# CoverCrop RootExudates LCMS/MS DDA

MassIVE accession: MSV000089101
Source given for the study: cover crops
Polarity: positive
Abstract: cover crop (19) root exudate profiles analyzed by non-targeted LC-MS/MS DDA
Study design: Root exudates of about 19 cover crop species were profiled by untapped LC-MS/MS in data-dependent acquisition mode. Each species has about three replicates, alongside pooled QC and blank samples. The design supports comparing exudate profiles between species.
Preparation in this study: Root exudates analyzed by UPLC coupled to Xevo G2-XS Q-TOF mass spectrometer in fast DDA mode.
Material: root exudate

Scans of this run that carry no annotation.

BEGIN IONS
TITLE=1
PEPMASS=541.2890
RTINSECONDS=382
159.0621 380
205.1658 619
210.1534 445
222.9721 337
228.1575 402
229.1982 510
281.1081 662
290.1510 402
311.1545 641
369.2224 869
391.3233 347
420.3221 999
421.1005 510
421.1169 434
451.2280 467
457.2211 358
500.7234 347
523.2781 358
END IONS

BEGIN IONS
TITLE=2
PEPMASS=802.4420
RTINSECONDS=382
133.0895 147
140.0770 152
237.8595 77
401.6994 80
403.2044 138
466.2570 97
475.2061 91
475.2451 77
555.3790 235
589.6685 77
622.3308 80
682.6614 77
710.3397 127
752.0115 83
753.0552 149
755.9667 260
785.4382 108
802.4360 999
END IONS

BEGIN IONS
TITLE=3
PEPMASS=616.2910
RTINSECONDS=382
85.0293 334
127.0399 152
129.0541 302
141.0189 231
145.0498 999
147.0659 167
177.1638 140
189.1660 98
217.1945 148
220.1445 102
275.1999 444
275.7017 219
284.2074 127
405.3534 256
406.3524 94
423.3625 708
424.3671 172
441.3709 156
END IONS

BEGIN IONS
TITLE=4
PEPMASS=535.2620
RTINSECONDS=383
85.0286 266
107.0910 199
109.1015 219
119.0892 192
123.1230 207
129.0536 479
141.0182 291
145.1025 195
187.1537 190
217.2047 199
220.1480 250
323.2750 190
351.1992 273
369.1945 999
370.2055 253
405.3536 345
406.3162 173
535.2693 384
END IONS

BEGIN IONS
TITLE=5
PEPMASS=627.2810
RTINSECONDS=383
71.0158 288
85.0286 503
127.0460 369
141.0241 383
145.0518 875
265.1087 686
367.2189 447
367.7191 278
367.7303 462
376.2191 290
419.1945 616
419.6919 497
439.2088 569
441.7428 247
474.2465 999
474.7588 383
507.1426 229
525.1456 285
END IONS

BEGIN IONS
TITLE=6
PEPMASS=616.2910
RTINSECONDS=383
85.0290 250
129.0511 172
129.0594 185
141.0191 313
145.0511 999
146.0547 76
147.0665 190
177.1643 111
203.1864 177
217.1994 139
220.1468 88
275.2013 530
284.2047 78
405.3522 192
423.3628 506
424.3678 174
441.3775 109
616.2960 84
END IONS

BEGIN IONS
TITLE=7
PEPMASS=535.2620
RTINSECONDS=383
85.0333 689
89.0639 438
129.0541 772
134.0974 340
145.0518 886
145.1110 581
159.0315 600
163.1503 459
203.1794 513
228.1651 545
246.1935 416
275.1996 999
321.1439 394
364.9631 421
369.1978 497
379.2754 351
443.8156 373
475.2431 351
END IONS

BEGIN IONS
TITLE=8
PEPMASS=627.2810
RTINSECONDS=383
101.0202 425
129.0549 690
145.0504 777
163.0665 455
207.0682 515
265.1090 860
285.1400 535
346.7042 520
367.2202 630
369.1994 499
375.1073 440
419.2003 925
419.7052 695
439.2093 642
474.2488 999
525.1311 483
557.2791 470
625.3368 470
END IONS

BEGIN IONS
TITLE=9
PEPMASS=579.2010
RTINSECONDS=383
261.2221 87
313.1066 52
384.7769 40
409.3669 39
491.1786 48
504.1868 45
533.0690 57
533.2103 48
556.8383 52
557.2984 90
557.9604 69
557.9832 54
561.2108 999
561.2300 293
562.2148 368
END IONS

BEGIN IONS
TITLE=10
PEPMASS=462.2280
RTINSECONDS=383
113.0223 146
114.0929 209
159.0380 422
223.0236 153
231.0849 247
249.1379 157
255.1992 171
257.2324 160
265.1477 151
287.1130 153
292.2422 167
333.2001 234
345.1104 192
404.1682 192
404.3387 206
422.2309 234
444.2318 210
462.2218 999
END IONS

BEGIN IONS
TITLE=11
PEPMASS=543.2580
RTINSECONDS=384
85.0272 694
95.0849 432
123.0137 500
141.0158 606
141.0246 413
177.1704 805
226.1303 398
270.2487 644
275.2013 999
327.1042 771
366.2494 551
367.3094 559
406.3667 398
423.3629 517
470.2924 703
493.4039 635
496.0592 466
543.2540 618
END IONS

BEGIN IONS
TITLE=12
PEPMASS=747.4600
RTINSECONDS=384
145.0491 999
145.0599 271
147.1168 293
203.1906 149
205.1543 193
217.1985 350
219.1757 143
245.1894 138
369.2122 151
405.3486 175
406.3524 169
417.0598 199
423.3537 410
423.3705 528
424.3734 151
441.3752 811
565.7494 149
693.6583 157
END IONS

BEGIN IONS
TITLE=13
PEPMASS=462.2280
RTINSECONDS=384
83.0855 318
114.0886 796
121.0283 318
135.1202 672
143.0919 362
149.0227 345
196.1828 999
239.2082 672
245.1851 548
268.2170 513
281.1104 442
299.2341 380
323.2273 380
325.1304 619
336.7598 318
352.2283 469
364.1779 451
407.2668 610
END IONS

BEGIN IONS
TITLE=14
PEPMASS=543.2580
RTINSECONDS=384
89.0610 483
95.0129 415
97.0257 427
145.0556 999
181.0773 460
193.1373 876
217.1960 483
293.1532 438
294.1201 539
363.0521 539
370.2339 730
387.3593 415
395.2198 471
405.3440 572
407.2249 483
418.1754 438
423.3603 932
531.9547 505
END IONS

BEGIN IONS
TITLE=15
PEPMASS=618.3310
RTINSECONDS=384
142.1248 333
151.0533 459
229.1573 333
301.1451 322
351.1227 918
375.2151 540
435.9490 528
443.2267 390
500.2526 379
505.1068 322
506.3824 322
518.8444 322
553.0806 999
560.8350 781
570.0867 379
571.4096 345
600.3708 413
600.8241 850
END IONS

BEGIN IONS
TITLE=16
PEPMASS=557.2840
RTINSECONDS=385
86.0616 647
114.0977 563
140.0685 577
149.0208 535
227.0523 901
227.1304 647
235.1317 788
279.1434 521
306.2164 718
319.0505 999
354.2219 549
379.1266 577
445.8448 549
484.3607 605
512.2184 549
521.1796 802
539.3596 549
540.3048 788
END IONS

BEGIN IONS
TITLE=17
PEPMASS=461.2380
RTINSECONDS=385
97.0639 321
133.1006 295
166.1257 408
172.0628 313
265.1097 304
266.2132 400
287.1512 999
334.1179 304
338.2658 304
338.8313 434
359.2656 313
369.2844 417
403.1151 313
421.1568 374
423.2494 319
427.2005 443
443.3889 365
444.2432 990
END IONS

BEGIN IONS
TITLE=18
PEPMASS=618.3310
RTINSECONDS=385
142.0704 257
152.0517 257
186.8935 371
219.1839 227
265.0380 227
276.2287 257
365.1136 242
398.1904 333
424.3479 227
425.3625 295
433.7672 303
435.8347 227
438.2955 257
536.9329 999
575.3332 250
600.3063 242
601.1852 318
601.2657 386
END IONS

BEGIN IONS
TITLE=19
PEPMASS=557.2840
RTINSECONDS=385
69.0726 478
89.0594 623
128.1052 507
133.0017 463
133.0920 999
151.0899 724
152.1193 478
243.0468 521
287.1623 623
309.2360 623
406.6504 738
417.3227 651
432.2986 478
458.1926 666
536.2584 550
538.4543 521
539.4067 550
550.3804 898
END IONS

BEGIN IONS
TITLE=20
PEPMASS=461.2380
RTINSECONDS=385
105.0338 293
114.0901 309
154.1283 317
177.0967 269
179.0737 269
201.1320 324
218.1007 277
246.1577 293
265.1087 356
275.0102 324
287.1523 999
288.1539 293
311.1471 586
322.2529 324
343.1778 301
399.3342 285
421.1606 636
421.1755 803
END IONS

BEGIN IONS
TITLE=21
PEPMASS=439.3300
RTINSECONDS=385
105.0711 338
119.0832 405
121.1034 243
133.1073 381
135.1137 363
147.1198 422
149.1357 281
159.1246 244
163.1503 245
175.1464 458
187.1517 465
189.1615 272
201.1618 272
203.1774 258
205.1557 376
215.1801 255
219.1748 999
422.3562 313
END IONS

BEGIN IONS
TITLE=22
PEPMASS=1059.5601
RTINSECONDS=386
163.0611 32
323.0944 31
405.3493 83
423.3609 999
424.3639 314
581.3710 74
581.3970 85
582.3831 110
599.3965 114
721.4652 30
913.4788 108
914.4781 40
1013.4222 49
1059.5448 66
END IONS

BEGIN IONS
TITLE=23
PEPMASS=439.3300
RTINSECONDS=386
95.0866 336
117.0727 338
123.1185 513
133.0984 476
133.1076 384
147.1213 555
149.1335 321
159.1176 480
161.1316 401
175.1564 517
177.1602 474
177.1687 356
201.1628 521
217.1599 359
219.1788 999
273.2264 709
323.2175 517
421.3403 311
END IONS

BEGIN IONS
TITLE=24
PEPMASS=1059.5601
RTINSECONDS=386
405.3422 33
405.3596 58
423.3632 999
424.3618 131
424.3806 81
441.3761 45
581.3825 199
582.3964 124
599.4000 40
733.4153 49
913.4717 49
913.5046 37
914.4747 38
END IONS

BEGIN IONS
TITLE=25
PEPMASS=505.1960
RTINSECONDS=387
91.0545 581
110.0586 430
198.0279 430
210.0229 778
223.0640 465
265.1105 465
269.2210 999
289.1525 760
324.8119 418
329.9168 465
334.1766 569
397.3005 465
398.1005 523
398.3370 825
414.2267 441
423.1273 476
430.2920 778
480.5048 476
END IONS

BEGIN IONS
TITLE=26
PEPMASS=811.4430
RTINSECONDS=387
163.0598 90
217.1621 75
325.2555 71
339.2652 64
419.3316 194
420.3378 62
421.3463 90
437.3439 999
438.3412 50
438.3523 104
455.3508 435
456.3577 151
473.3786 83
595.3646 118
613.3835 81
631.3784 57
719.1816 66
741.9718 68
END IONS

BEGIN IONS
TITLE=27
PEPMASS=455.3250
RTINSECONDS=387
121.1025 382
135.1171 343
159.1167 299
175.1540 330
207.1879 301
215.0578 294
215.1763 291
267.2216 407
273.2311 301
309.2343 317
397.3389 301
419.3331 678
420.3499 453
426.3484 317
437.3433 999
438.3345 289
438.3527 627
455.3231 347
END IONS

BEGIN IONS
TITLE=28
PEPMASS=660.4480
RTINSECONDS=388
130.0568 387
143.1227 469
265.1053 367
273.1681 367
340.1205 336
340.1821 591
355.2045 326
355.2263 428
370.9270 377
464.3013 336
498.2259 724
506.2598 387
508.1968 347
519.7466 999
527.3801 326
562.2833 326
581.2604 326
650.4897 520
END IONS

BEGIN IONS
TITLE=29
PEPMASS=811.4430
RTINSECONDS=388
163.0598 107
339.2642 64
339.2785 113
379.2974 83
379.3156 65
407.3353 104
419.3229 138
419.3492 91
420.3450 88
437.3389 999
437.3575 334
438.3457 249
455.3526 836
456.3534 224
473.3656 87
595.3668 98
613.3798 88
631.3755 69
END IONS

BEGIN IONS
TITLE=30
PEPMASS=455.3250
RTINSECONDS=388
121.1068 334
133.1018 388
135.1177 386
159.1204 300
161.1358 253
175.1532 209
201.1654 216
203.1954 172
241.2035 224
283.2088 254
353.2352 170
361.2908 172
379.3002 279
407.3280 250
419.3300 774
420.3439 241
437.3402 999
438.3446 370
END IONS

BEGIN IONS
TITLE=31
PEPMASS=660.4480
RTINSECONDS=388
108.0584 576
252.0335 863
267.1093 592
270.1622 609
325.1592 829
337.1392 711
337.1579 982
402.1190 677
416.3125 643
435.1978 525
484.1925 694
553.9150 795
596.4390 999
599.5255 863
624.8729 525
639.4387 609
643.3414 829
643.4686 846
END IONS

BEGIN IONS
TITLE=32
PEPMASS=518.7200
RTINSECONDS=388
147.1165 92
152.1530 94
173.1314 92
174.0383 109
261.0277 387
335.0278 166
407.0858 207
407.1061 242
425.2050 101
469.2409 95
481.0883 999
482.1087 106
496.2624 94
498.2287 950
498.2896 116
498.7297 479
499.2397 379
509.3094 99
END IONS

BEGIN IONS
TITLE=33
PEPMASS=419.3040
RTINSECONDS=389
105.0675 527
107.0911 599
114.0931 454
147.1133 581
163.1499 436
183.1252 427
186.1387 400
197.1393 436
203.1842 436
252.0795 578
265.1936 418
273.1750 400
279.2048 884
279.2211 642
288.1379 400
295.2072 463
321.1516 999
385.3503 436
END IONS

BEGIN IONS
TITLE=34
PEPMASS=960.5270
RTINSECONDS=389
409.3353 125
410.3454 143
421.3445 199
422.3464 255
423.3539 162
439.3546 660
439.3840 87
440.3607 999
441.3649 108
456.3456 86
457.3720 177
458.3665 171
459.3710 102
597.3802 150
598.3850 325
616.3855 81
616.4086 118
814.4678 158
END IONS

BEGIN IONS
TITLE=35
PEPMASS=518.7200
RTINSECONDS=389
100.0755 69
114.0742 107
114.1031 87
129.0559 83
135.1214 96
189.1576 68
215.1815 104
261.0306 440
335.0307 118
391.2631 75
407.0717 196
407.0928 120
481.0898 999
496.2515 77
498.2314 788
498.7407 291
499.2299 91
499.7485 70
END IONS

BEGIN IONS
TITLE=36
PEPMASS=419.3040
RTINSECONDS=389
95.0758 620
107.0850 999
122.1042 787
135.1164 666
138.0321 727
144.0298 727
175.1453 666
227.1835 711
253.1909 636
259.2072 878
269.2264 620
279.2062 605
300.0769 605
319.1505 666
319.2392 802
340.2747 742
391.2079 861
401.3223 783
END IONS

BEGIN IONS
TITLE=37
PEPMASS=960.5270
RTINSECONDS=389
147.0695 77
410.3547 85
421.3487 335
422.3480 323
422.3690 114
424.3696 97
439.3586 808
440.3579 999
440.3731 329
441.3581 127
458.3744 100
598.3792 237
598.4116 82
615.3796 89
616.3875 147
616.4114 134
814.4584 175
960.5158 115
END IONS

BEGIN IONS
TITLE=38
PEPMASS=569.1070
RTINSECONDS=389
149.0297 145
207.0667 275
208.0688 50
229.0475 999
229.0588 215
313.1172 42
333.2664 51
353.1562 45
403.1182 101
453.1086 192
453.1242 335
454.1208 100
480.1440 126
483.0108 51
497.3298 42
506.8905 75
551.1054 62
551.3139 43
END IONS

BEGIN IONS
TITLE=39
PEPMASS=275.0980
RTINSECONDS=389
77.0412 148
91.0538 501
105.0326 999
105.0389 353
111.0788 221
111.0850 121
119.0852 103
141.0713 114
142.0810 221
143.0917 138
155.0832 514
158.1014 120
177.1327 131
183.1194 142
201.1266 155
211.1115 215
229.1221 133
230.0997 188
END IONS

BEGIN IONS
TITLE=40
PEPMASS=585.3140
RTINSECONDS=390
89.0607 96
133.0856 73
144.0783 89
188.1042 65
227.1816 98
254.1411 71
273.2339 76
279.1000 75
280.1983 106
287.1114 63
373.1372 86
421.1132 89
471.0897 61
519.8945 63
525.1325 70
561.2006 65
567.3976 73
585.3135 999
END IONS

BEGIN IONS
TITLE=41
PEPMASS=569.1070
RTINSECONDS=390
149.0265 57
170.9984 32
171.0099 40
207.0616 186
207.0729 145
229.0477 999
332.0120 39
403.1023 99
412.1745 34
446.2533 34
450.1219 77
453.1113 397
453.1295 106
454.1069 34
454.1240 76
479.1320 60
488.3309 39
551.1131 46
END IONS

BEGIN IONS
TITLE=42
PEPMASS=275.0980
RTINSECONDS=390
77.0377 370
81.0694 180
91.0493 183
91.0561 761
105.0329 999
105.0402 646
105.0660 220
105.0761 190
111.0831 215
131.0828 204
137.0577 147
141.0703 278
143.0863 188
155.0862 359
161.1008 143
169.1053 239
183.1150 416
211.1077 310
END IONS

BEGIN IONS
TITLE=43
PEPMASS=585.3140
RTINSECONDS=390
114.0980 157
139.0802 225
140.0706 195
154.0621 136
219.1065 136
293.1886 133
315.1740 145
382.1329 121
423.3246 145
458.2139 213
465.8542 201
487.8667 166
500.3282 124
553.3342 263
565.7823 142
568.2604 116
571.0815 113
585.3172 999
END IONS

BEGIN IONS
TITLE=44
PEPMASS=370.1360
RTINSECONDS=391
177.0585 43
243.0670 109
260.0930 119
270.0776 170
271.0799 44
288.0871 447
289.0869 39
329.1364 999
330.1392 132
END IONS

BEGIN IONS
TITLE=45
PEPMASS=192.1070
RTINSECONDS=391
91.0545 999
92.0619 67
119.0499 935
121.0286 47
149.0247 38
150.0498 62
151.0551 402
152.0609 37
178.0739 90
END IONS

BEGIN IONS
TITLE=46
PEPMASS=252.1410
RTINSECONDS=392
91.0561 237
93.0735 252
97.0697 211
112.0819 228
139.0529 746
153.0269 196
167.0498 479
181.0733 309
194.1013 479
195.1055 273
197.0586 252
199.0408 432
208.1140 233
209.1288 572
210.1263 299
222.1279 427
237.1414 475
237.1513 999
END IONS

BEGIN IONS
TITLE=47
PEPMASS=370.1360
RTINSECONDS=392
177.0530 34
203.0695 31
242.0829 32
243.0665 133
260.0968 107
270.0754 107
288.0843 255
288.0960 129
329.1359 999
330.1349 73
330.1498 60
END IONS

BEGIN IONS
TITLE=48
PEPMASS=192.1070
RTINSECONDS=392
91.0551 999
107.0498 43
119.0496 758
151.0559 159
151.0632 30
178.0716 43
178.0781 79
178.0881 42
END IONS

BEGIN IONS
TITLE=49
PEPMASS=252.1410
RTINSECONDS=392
79.0535 280
89.0310 251
119.0847 223
139.0558 201
155.0878 223
195.1079 494
196.1135 424
199.0450 488
208.1106 265
208.1211 326
209.1322 273
222.1196 226
222.1301 208
223.0357 294
223.1336 330
225.0545 316
225.0651 297
237.1550 999
END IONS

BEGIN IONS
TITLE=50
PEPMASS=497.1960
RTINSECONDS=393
99.0518 255
99.0890 243
103.0809 343
112.1206 331
114.0947 323
114.1047 271
147.1231 167
184.1693 267
205.1432 171
296.2692 191
297.2491 646
314.2870 263
358.2055 267
396.3142 148
397.3092 999
397.3267 364
453.2116 279
488.3727 199
END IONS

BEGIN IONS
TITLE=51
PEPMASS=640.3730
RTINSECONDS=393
89.0621 443
93.0697 151
121.0654 394
132.0809 216
133.0871 999
165.0913 675
177.1053 143
177.1142 244
209.1140 635
265.1056 200
299.1804 247
305.1640 142
326.1273 216
512.3525 126
540.3691 136
606.3505 188
618.4165 130
623.3592 210
END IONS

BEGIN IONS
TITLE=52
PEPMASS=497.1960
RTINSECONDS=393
114.0898 214
116.1118 173
131.1147 164
158.0903 200
207.0722 511
207.1631 249
213.1916 249
213.2090 302
279.2030 320
284.7271 280
297.2502 947
314.2724 178
381.1086 222
397.3066 999
397.3245 263
397.8157 311
409.1004 156
480.3864 422
END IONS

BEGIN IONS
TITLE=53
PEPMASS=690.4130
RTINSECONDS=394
89.0637 144
99.0449 999
99.0887 152
117.0497 184
117.0566 142
133.0855 738
159.0658 170
177.1162 476
249.1341 132
276.2047 231
391.2409 129
463.2656 152
471.3547 182
508.3765 132
527.6254 141
602.2445 211
605.9079 138
673.4088 398
END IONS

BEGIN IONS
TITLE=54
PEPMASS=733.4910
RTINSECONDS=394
99.0429 391
117.0622 81
133.0837 158
153.1334 79
205.1080 83
231.1614 79
379.1951 112
436.0542 101
523.3133 108
599.4334 89
600.8895 99
603.1956 124
671.3985 140
697.3567 112
717.4208 999
717.4506 379
730.6456 118
733.4805 356
END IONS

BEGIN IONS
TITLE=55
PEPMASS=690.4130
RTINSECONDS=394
99.0437 999
99.0531 148
114.1094 230
133.0869 287
161.0744 193
161.0841 171
177.1122 441
203.0972 209
205.1155 164
221.1497 158
231.1619 139
232.1688 167
275.1902 201
299.1815 158
439.1398 221
673.3922 186
673.4138 159
690.4218 543
END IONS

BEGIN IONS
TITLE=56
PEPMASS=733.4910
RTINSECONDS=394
99.0450 418
117.0537 118
133.0869 289
161.0784 85
161.0850 84
177.1169 211
231.1597 91
249.1229 144
259.1530 79
293.1786 86
381.2223 91
479.2835 128
535.2706 102
653.8512 91
688.2621 83
688.4106 88
717.4208 999
717.4458 402
END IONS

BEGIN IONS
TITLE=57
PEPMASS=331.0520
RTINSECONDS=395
81.0749 194
93.0781 225
121.0312 194
122.0384 559
122.0458 345
145.1047 248
151.0783 203
167.0647 192
167.0734 353
183.1249 239
195.0319 999
197.1320 176
249.1317 176
285.0129 189
300.0709 185
313.1931 171
315.0609 221
316.0575 203
END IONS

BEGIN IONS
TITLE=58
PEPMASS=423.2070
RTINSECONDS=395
95.0886 650
105.0694 349
109.1017 475
121.0959 410
123.1189 408
133.0988 340
135.1226 349
147.1139 393
159.1183 349
161.1367 423
177.1659 490
189.1655 524
191.1787 427
201.1634 539
203.1809 669
229.1981 461
313.2497 349
423.2119 999
END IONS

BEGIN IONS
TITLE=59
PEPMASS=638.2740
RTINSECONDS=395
229.0780 263
257.0467 276
283.1824 250
285.0556 570
285.0695 969
329.0824 372
331.0962 430
341.2492 237
352.7877 282
415.1156 282
445.1350 426
475.8633 257
497.3366 321
507.1228 999
507.1408 480
522.3422 257
552.9207 481
629.9637 295
END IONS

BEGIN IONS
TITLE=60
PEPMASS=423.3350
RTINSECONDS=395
95.0848 433
107.0862 429
121.1029 390
135.1163 279
149.1357 298
161.1323 809
163.1514 501
173.1338 372
175.1492 359
177.1640 600
189.1633 999
189.1750 331
201.1628 432
203.1817 389
215.1859 351
217.1980 329
269.2276 432
299.1450 413
END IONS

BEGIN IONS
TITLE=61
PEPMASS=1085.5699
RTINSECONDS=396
145.0501 314
405.3481 109
423.3624 999
424.3639 119
441.3731 183
567.4079 339
568.4091 88
581.3838 123
599.4055 170
617.4059 286
618.4083 95
747.4767 147
761.4380 109
761.4664 192
762.4451 96
923.5104 191
924.5046 96
1085.5568 459
END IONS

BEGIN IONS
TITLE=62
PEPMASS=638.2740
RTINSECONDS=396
85.0306 255
120.0862 217
121.1013 239
140.0682 310
265.1231 212
285.0542 424
285.0644 430
285.0780 317
295.1274 435
373.1601 326
397.3016 217
484.2304 250
493.4193 288
505.2657 305
507.1355 999
558.9520 196
598.0419 549
615.4791 201
END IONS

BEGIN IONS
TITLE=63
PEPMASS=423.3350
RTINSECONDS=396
109.1009 999
121.1007 779
133.0960 570
135.1191 872
159.1207 583
161.1303 460
163.1552 503
173.1354 492
177.1641 630
187.1520 437
201.1605 590
203.1782 670
217.1946 652
227.1782 557
243.1864 409
255.2115 583
269.2274 456
283.2454 463
END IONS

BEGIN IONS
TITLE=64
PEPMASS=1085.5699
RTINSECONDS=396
145.0478 421
145.0561 349
405.3510 234
423.3604 999
423.3754 583
424.3652 332
567.4010 343
567.4234 177
581.3938 263
585.4230 258
599.3979 227
617.4051 575
761.4482 257
761.4712 152
779.4659 205
923.5026 381
924.4869 189
1085.5570 690
END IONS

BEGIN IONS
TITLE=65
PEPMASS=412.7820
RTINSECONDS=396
113.1102 100
114.0928 999
121.0363 71
143.1235 70
149.0255 988
166.1261 97
189.0613 76
196.1709 145
196.1800 149
197.1759 71
207.0646 200
209.1268 73
226.2142 97
266.2148 261
297.0444 71
373.1411 148
393.2929 88
398.3058 117
END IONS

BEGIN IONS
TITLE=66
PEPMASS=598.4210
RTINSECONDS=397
114.0905 265
265.2309 358
266.2156 899
283.2393 313
284.2247 999
323.2000 319
373.1986 226
396.3205 381
397.3093 354
446.3801 238
466.3687 241
467.3421 514
467.3821 288
491.7476 218
498.4221 315
555.3004 284
566.7960 257
580.4384 882
END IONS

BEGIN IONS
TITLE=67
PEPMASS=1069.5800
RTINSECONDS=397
145.0492 333
163.0617 150
255.0905 98
405.3603 133
423.3618 999
424.3661 428
441.3595 105
567.4025 694
568.4119 158
586.4250 110
599.3857 110
600.3934 148
725.4492 95
743.4351 165
761.4519 207
935.5286 160
1035.5293 133
1069.5898 95
END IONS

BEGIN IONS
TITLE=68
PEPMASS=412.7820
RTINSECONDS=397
114.0864 190
114.0936 619
121.0278 95
149.0237 999
189.0553 154
207.0657 250
207.0742 119
209.1572 117
209.1793 99
223.1373 99
255.0984 119
282.2538 105
363.2503 97
373.1501 220
379.3387 154
395.2708 116
397.3188 117
398.3122 120
END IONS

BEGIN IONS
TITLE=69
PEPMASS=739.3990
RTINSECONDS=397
552.2365 8
721.4247 6
739.4080 999
END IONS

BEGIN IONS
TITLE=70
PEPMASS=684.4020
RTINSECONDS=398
89.0610 436
89.0660 124
121.0656 999
131.0730 354
133.0830 499
133.0920 715
165.0868 273
165.0965 339
175.1003 262
177.1146 709
191.1089 196
209.1210 572
221.1426 196
237.1537 116
580.3426 134
667.4006 144
667.4241 124
684.4086 380
END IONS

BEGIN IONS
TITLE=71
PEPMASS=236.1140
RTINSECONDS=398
65.0429 54
91.0537 54
107.0850 58
109.1031 133
116.0539 53
121.1003 66
138.9727 64
148.1130 124
149.1384 70
190.1633 245
195.1080 110
206.0942 119
208.1125 69
209.1171 97
220.1124 214
221.1208 999
222.1243 168
236.1137 63
END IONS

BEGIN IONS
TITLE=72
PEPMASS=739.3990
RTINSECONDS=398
552.2437 13
553.2511 15
684.6755 7
739.4084 999
END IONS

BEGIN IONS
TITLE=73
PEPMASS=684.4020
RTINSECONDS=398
89.0030 154
89.0555 278
89.0609 133
121.0658 560
131.0676 341
133.0858 567
165.0902 999
175.0952 148
177.1138 419
192.1141 139
209.1166 216
209.1287 216
398.2458 169
551.3187 202
599.5779 124
640.0006 422
642.8154 124
656.1384 145
END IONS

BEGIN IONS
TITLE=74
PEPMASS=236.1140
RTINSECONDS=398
91.0596 52
93.0753 67
121.1031 71
123.0801 46
134.0937 79
136.1281 44
148.1075 60
149.0217 48
149.1363 59
163.1506 47
194.0821 50
208.1015 52
220.0894 71
220.1129 143
221.1208 999
222.1039 62
222.1290 122
234.1409 44
END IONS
